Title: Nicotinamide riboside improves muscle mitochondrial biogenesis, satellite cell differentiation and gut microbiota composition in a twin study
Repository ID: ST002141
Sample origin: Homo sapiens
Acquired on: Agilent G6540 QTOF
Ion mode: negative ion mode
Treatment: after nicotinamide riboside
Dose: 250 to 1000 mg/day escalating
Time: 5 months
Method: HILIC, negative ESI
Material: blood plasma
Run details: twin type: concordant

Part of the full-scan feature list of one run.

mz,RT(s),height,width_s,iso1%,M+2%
307.002,411,9.0e2,4,-,-
318.985,411,9.5e2,14,-,-
532.998,412,8.3e2,29,-,-
558.996,412,8.0e2,20,-,-
340.996,412,8.0e2,17,-,-
452.993,413,8.9e2,9,-,-
460.993,413,8.1e2,23,-,-
506.992,414,1.0e3,11,-,-
312.990,414,9.1e2,4,-,-
593.001,414,8.3e2,21,-,-
579.002,414,1.0e3,7,-,-
572.998,414,8.0e2,30,-,-
352.995,414,7.9e2,7,-,-
356.997,415,1.1e3,17,-,-
480.997,415,8.2e2,18,-,-
456.996,415,8.0e2,10,-,-
518.992,416,1.0e3,18,-,-
294.987,416,9.5e2,12,-,-
617.000,416,8.4e2,10,-,-
400.996,416,8.3e2,18,-,-
470.997,416,8.1e2,9,-,-
430.997,417,8.4e2,28,-,-
300.992,417,7.9e2,13,-,-
499.000,418,1.0e3,4,-,-
344.988,418,8.9e2,7,-,-
584.999,419,8.9e2,17,-,-
420.996,419,8.7e2,31,-,-
396.997,420,9.1e2,17,-,-
466.996,420,8.9e2,10,-,-
244.988,421,1.3e3,16,-,-
464.999,421,8.5e2,9,-,-
334.991,421,8.4e2,6,-,-
168.078,422,9.6e2,3,-,-
446.995,422,8.8e2,6,-,-
494.995,422,8.6e2,15,-,-
519.003,422,8.1e2,9,-,-
484.994,422,9.7e2,28,-,-
286.996,422,8.1e2,4,-,-
450.997,423,9.0e2,6,-,-
549.001,423,8.4e2,12,-,-
540.992,423,1.1e3,18,-,-
486.998,423,1.1e3,22,-,-
320.998,423,8.4e2,21,-,-
600.998,423,8.3e2,3,-,-
439.002,423,8.1e2,8,-,-
372.996,423,7.9e2,10,-,-
336.993,423,7.9e2,26,-,-
374.991,424,1.1e3,29,-,-
276.991,424,1.0e3,6,-,-
368.989,424,8.8e2,5,-,-
472.996,424,8.6e2,9,-,-
341.001,425,1.1e3,9,-,-
418.997,425,8.8e2,7,-,-
230.988,425,9.0e2,7,-,-
555.001,426,9.5e2,45,-,-
584.998,426,8.7e2,32,-,-
432.994,426,1.0e3,34,-,-
379.000,426,9.1e2,7,-,-
511.000,426,8.1e2,6,-,-
498.996,427,8.3e2,28,-,-
613.001,427,8.2e2,6,-,-
308.998,428,1.2e3,28,-,-
522.997,428,9.3e2,16,-,-
450.992,429,1.0e3,29,-,-
597.002,429,8.8e2,32,-,-
492.991,429,8.0e2,10,-,-
388.994,430,9.7e2,10,-,-
244.985,430,8.1e2,8,-,-
354.998,431,1.0e3,7,-,-
356.992,431,1.0e3,10,-,-
729.002,431,8.4e2,39,-,-
456.997,431,8.2e2,7,-,-
503.003,431,7.9e2,4,-,-
292.986,432,8.9e2,6,-,-
823.006,432,8.0e2,5,-,-
346.997,433,8.6e2,17,-,-
454.997,433,8.7e2,5,-,-
372.992,433,8.2e2,11,-,-
382.998,434,8.0e2,17,-,-
356.998,434,1.0e3,6,-,-
256.987,434,8.9e2,7,-,-
500.996,435,9.2e2,31,-,-
352.996,435,8.6e2,10,-,-
430.999,435,8.3e2,5,-,-
248.960,436,1.2e3,7,-,-
1033.990,436,9.9e2,64,-,-
343.993,436,9.5e2,6,-,-
240.993,436,8.5e2,4,-,-
389.000,436,8.1e2,8,-,-
358.995,436,1.2e3,62,-,-
470.994,436,9.5e2,13,-,-
472.996,436,8.5e2,12,-,-
480.994,436,8.4e2,20,-,-
326.991,437,1.0e3,12,-,-
564.997,437,9.5e2,19,-,-
292.990,437,8.9e2,6,-,-
460.993,437,7.9e2,18,-,-
468.992,437,1.1e3,14,-,-
408.988,437,9.5e2,4,-,-
294.985,437,9.3e2,8,-,-
699.005,437,8.5e2,6,-,-
436.990,437,8.3e2,10,-,-
350.991,438,8.3e2,22,-,-
118.993,438,8.2e2,10,-,-
547.002,438,8.1e2,25,-,-
566.993,438,8.0e2,5,-,-
406.993,439,9.5e2,18,-,-
581.004,439,8.7e2,13,-,-
646.998,439,8.4e2,7,-,-
344.990,439,9.2e2,11,-,-
326.994,440,1.0e3,6,-,-
324.994,440,9.0e2,44,-,-
452.996,440,8.7e2,23,-,-
390.996,440,8.4e2,13,-,-
558.996,441,1.1e3,30,-,-
382.994,441,9.1e2,10,-,-
398.987,441,8.7e2,11,-,-
417.001,441,8.2e2,7,-,-
302.988,442,8.1e2,17,-,-
438.998,442,8.0e2,10,-,-
552.998,442,8.8e2,21,-,-
456.995,442,8.8e2,9,-,-
406.998,443,8.8e2,12,-,-
360.994,444,8.0e2,12,-,-
334.991,444,8.3e2,7,-,-
522.998,444,7.9e2,14,-,-
537.000,445,1.0e3,18,-,-
226.994,445,9.4e2,6,-,-
426.989,445,8.5e2,12,-,-
368.988,445,8.2e2,9,-,-
384.996,446,9.8e2,12,-,-
433.001,446,9.2e2,10,-,-
548.999,446,8.1e2,15,-,-
344.995,447,8.2e2,5,-,-
705.000,447,8.2e2,27,-,-
472.999,447,9.2e2,13,-,-
587.001,447,8.5e2,39,-,-
500.992,447,8.0e2,7,-,-
432.997,448,9.1e2,30,-,-
652.995,448,8.2e2,10,-,-
458.990,448,8.0e2,7,-,-
616.992,448,9.0e2,8,-,-
391.000,448,8.2e2,9,-,-
502.992,448,8.1e2,4,-,-
470.991,449,1.0e3,13,-,-
476.997,449,8.8e2,20,-,-
400.993,449,8.7e2,33,-,-
661.007,449,8.2e2,20,-,-
314.991,450,1.0e3,12,-,-
666.999,450,8.3e2,5,-,-
580.993,450,8.0e2,4,-,-
602.995,450,8.2e2,5,-,-
590.995,451,8.3e2,20,-,-
326.991,452,1.0e3,23,-,-
430.994,452,8.0e2,3,-,-
294.987,453,9.2e2,7,-,-
374.990,454,1.2e3,58,-,-
162.839,454,9.2e2,11,-,-
160.842,455,9.7e2,7,-,-
370.994,455,8.4e2,12,-,-
230.986,456,8.3e2,10,-,-
480.993,458,8.7e2,24,-,-
274.993,458,8.4e2,7,-,-
356.995,458,1.2e3,20,-,-
386.992,458,9.3e2,31,-,-
324.992,458,8.5e2,14,-,-
744.996,458,8.4e2,7,-,-
484.992,459,8.7e2,8,-,-
416.997,459,7.9e2,13,-,-
384.995,459,9.6e2,6,-,-
113.989,459,9.4e2,4,-,-
472.997,459,8.0e2,9,-,-
296.992,459,8.0e2,6,-,-
244.987,460,1.1e3,6,-,-
465.001,460,8.5e2,6,-,-
594.998,460,8.4e2,15,-,-
430.996,461,9.3e2,9,-,-
314.990,461,1.1e3,15,-,-
551.000,461,1.0e3,5,-,-
580.996,461,8.4e2,14,-,-
294.984,462,9.9e2,13,-,-
418.994,462,9.7e2,10,-,-
534.999,462,8.6e2,24,-,-
528.994,462,8.0e2,6,-,-
528.999,463,8.6e2,18,-,-
555.003,463,9.8e2,11,-,-
578.999,463,8.2e2,12,-,-
336.991,463,8.2e2,9,-,-
440.995,464,1.0e3,39,-,-
683.000,464,9.4e2,39,-,-
468.991,465,8.6e2,23,-,-
318.985,466,1.1e3,28,-,-
554.995,466,9.4e2,13,-,-
599.003,466,9.1e2,12,-,-
386.989,466,9.1e2,9,-,-
308.999,466,1.0e3,26,-,-
390.996,466,8.4e2,23,-,-
526.996,466,8.3e2,9,-,-
562.997,467,8.1e2,18,-,-
306.999,467,8.5e2,5,-,-
